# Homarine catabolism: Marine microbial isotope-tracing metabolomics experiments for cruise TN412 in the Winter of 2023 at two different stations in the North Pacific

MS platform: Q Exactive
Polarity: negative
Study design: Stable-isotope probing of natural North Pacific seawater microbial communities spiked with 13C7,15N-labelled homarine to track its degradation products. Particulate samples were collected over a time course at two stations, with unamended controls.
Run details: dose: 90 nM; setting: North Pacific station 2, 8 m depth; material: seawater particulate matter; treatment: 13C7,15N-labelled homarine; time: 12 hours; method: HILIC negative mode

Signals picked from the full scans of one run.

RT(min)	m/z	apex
0.46	104.024	9.9e4
0.46	148.062	5.3e4
0.46	791.741	5.3e4
0.46	135.030	5.0e4
0.46	139.050	4.9e4
0.46	171.138	4.3e4
0.47	177.078	1.5e5
0.47	117.045	4.5e4
0.47	164.964	4.4e4
0.47	140.965	4.3e4
0.49	146.071	1.3e5
0.49	174.067	6.0e4
0.49	129.055	3.8e4
0.50	133.040	9.0e4
0.50	210.078	8.0e4
0.50	156.056	6.7e4
0.50	158.072	6.3e4
0.50	122.071	5.7e4
0.50	216.089	5.1e4
0.50	201.078	5.0e4
0.50	76.003	3.9e4
0.50	93.045	3.8e4
0.52	157.051	2.3e5
0.52	85.028	1.6e5
0.52	117.091	1.0e5
0.52	526.829	4.1e4
0.53	76.987	2.5e5
0.53	119.024	9.4e4
0.53	98.035	4.7e4
0.53	117.019	4.5e4
0.53	71.013	4.1e4
0.53	140.046	3.9e4
0.53	119.048	3.8e4
0.55	632.793	1.1e5
0.56	61.027	6.4e4
0.58	312.012	8.1e4
0.58	417.976	5.0e4
0.61	61.037	3.9e4
0.66	61.027	5.9e4
0.69	771.744	5.6e4
0.73	114.935	5.8e4
0.73	61.027	5.5e4
0.73	180.958	3.9e4
0.73	314.900	3.8e4
0.75	227.022	4.0e4
0.78	74.993	4.3e4
0.78	348.388	3.8e4
0.79	632.793	6.7e4
0.81	61.027	6.9e4
0.81	771.744	4.1e4
0.82	61.036	7.6e4
0.82	61.006	4.9e4
0.82	239.106	4.3e4
0.84	157.051	3.8e5
0.84	138.066	3.3e5
0.84	107.024	3.2e5
0.84	162.067	2.8e5
0.84	97.040	2.7e5
0.84	96.056	2.6e5
0.84	108.019	2.5e5
0.84	135.067	2.5e5
0.84	134.071	2.5e5
0.84	108.056	2.4e5
0.84	121.040	2.1e5
0.84	146.071	2.0e5
0.84	144.056	1.9e5
0.84	111.019	1.8e5
0.84	162.078	1.7e5
0.84	160.062	1.6e5
0.84	125.035	1.5e5
0.84	116.024	1.5e5
0.84	135.055	1.5e5
0.84	161.046	1.5e5
0.84	148.062	1.4e5
0.84	98.035	1.3e5
0.84	84.019	1.3e5
0.84	133.040	1.3e5
0.84	165.078	1.2e5
0.84	187.062	1.2e5
0.84	113.035	1.2e5
0.84	94.040	1.1e5
0.84	164.082	1.1e5
0.84	204.088	9.0e4
0.84	201.078	8.6e4
0.84	216.089	8.4e4
0.84	228.089	8.3e4
0.84	137.046	8.1e4
0.84	84.044	7.6e4
0.84	135.030	7.3e4
0.84	158.072	6.8e4
0.84	200.094	6.5e4
0.84	196.063	5.7e4
0.84	199.073	5.6e4
0.84	155.036	4.5e4
0.84	146.024	4.5e4
0.87	453.850	6.2e4
0.87	212.132	4.5e4
0.87	337.906	4.2e4
0.90	114.935	4.7e4
0.90	129.091	4.5e4
0.90	95.975	4.2e4
0.92	283.638	4.8e4
0.93	283.630	4.4e4
0.95	272.019	5.9e4
0.98	188.093	5.4e4
0.98	87.008	4.5e4
0.99	174.078	8.1e4
0.99	191.093	6.3e4
0.99	94.040	6.1e4
0.99	158.072	5.5e4
0.99	140.046	5.3e4
0.99	112.985	4.6e4
0.99	229.935	4.5e4
0.99	150.030	4.5e4
0.99	147.030	4.3e4
0.99	164.046	4.3e4
1.01	173.046	8.8e4
1.01	142.040	5.3e4
1.01	176.082	5.2e4
1.01	201.089	5.1e4
1.01	169.051	4.8e4
1.01	189.089	4.3e4
1.01	85.040	4.0e4
1.04	61.002	1.9e5
1.04	685.777	7.3e4
1.04	337.906	4.0e4
1.10	61.017	3.2e5
1.11	101.980	4.8e4
1.19	114.935	4.8e4
1.21	61.017	3.4e5
1.21	138.030	5.6e4
1.21	193.073	5.0e4
1.21	112.051	5.0e4
1.21	108.044	3.8e4
1.22	98.035	7.8e4
1.24	165.040	5.4e4
1.30	61.004	5.9e4
1.30	238.128	3.9e4
1.32	426.968	1.4e5
1.32	211.912	4.4e4
1.32	147.056	3.8e4
1.33	351.045	2.3e5
1.33	343.228	4.2e4
1.33	311.169	4.1e4
1.33	80.916	3.9e4
1.35	365.061	6.1e4
1.36	265.148	4.6e4
1.36	114.935	4.3e4
1.36	253.217	4.1e4
1.38	273.186	3.2e5
1.38	301.048	1.8e5
1.38	275.202	1.5e5
1.38	315.064	8.6e4
1.38	248.174	8.2e4
1.38	249.186	7.3e4
1.38	96.976	4.0e4
1.39	196.062	7.2e4
1.39	180.077	4.9e4
1.39	96.044	4.1e4
1.39	126.030	4.1e4
1.39	200.057	4.0e4
1.41	227.202	3.4e5
1.41	96.056	2.1e5
1.41	287.033	1.0e5
1.41	317.213	7.2e4
1.41	377.983	4.2e4
1.42	247.170	3.6e5
1.42	251.202	1.1e5
1.42	387.170	8.4e4
1.42	221.154	6.1e4
1.42	85.040	6.0e4
1.42	353.011	5.8e4
1.42	178.073	4.2e4
1.42	97.003	4.2e4
1.42	99.055	3.8e4
1.44	170.996	5.7e4
1.44	149.082	3.9e4
1.46	225.186	2.8e5
1.46	359.223	7.4e4
1.46	176.057	4.2e4
1.46	218.105	4.0e4
1.47	309.171	1.9e5
1.47	237.036	1.7e5
1.47	289.181	1.3e5
1.47	151.062	7.9e4
1.47	223.170	5.1e4
1.47	179.057	4.7e4
1.47	149.054	4.1e4
1.47	112.984	3.9e4
1.49	291.197	6.5e4
1.49	148.112	4.8e4
1.50	267.197	5.0e4
1.50	305.176	4.7e4
1.52	214.081	1.3e5
1.52	329.128	8.6e4
1.52	236.105	4.2e4
1.53	61.017	2.0e5
1.53	185.154	1.2e5
1.53	248.080	8.9e4
1.53	333.207	7.4e4
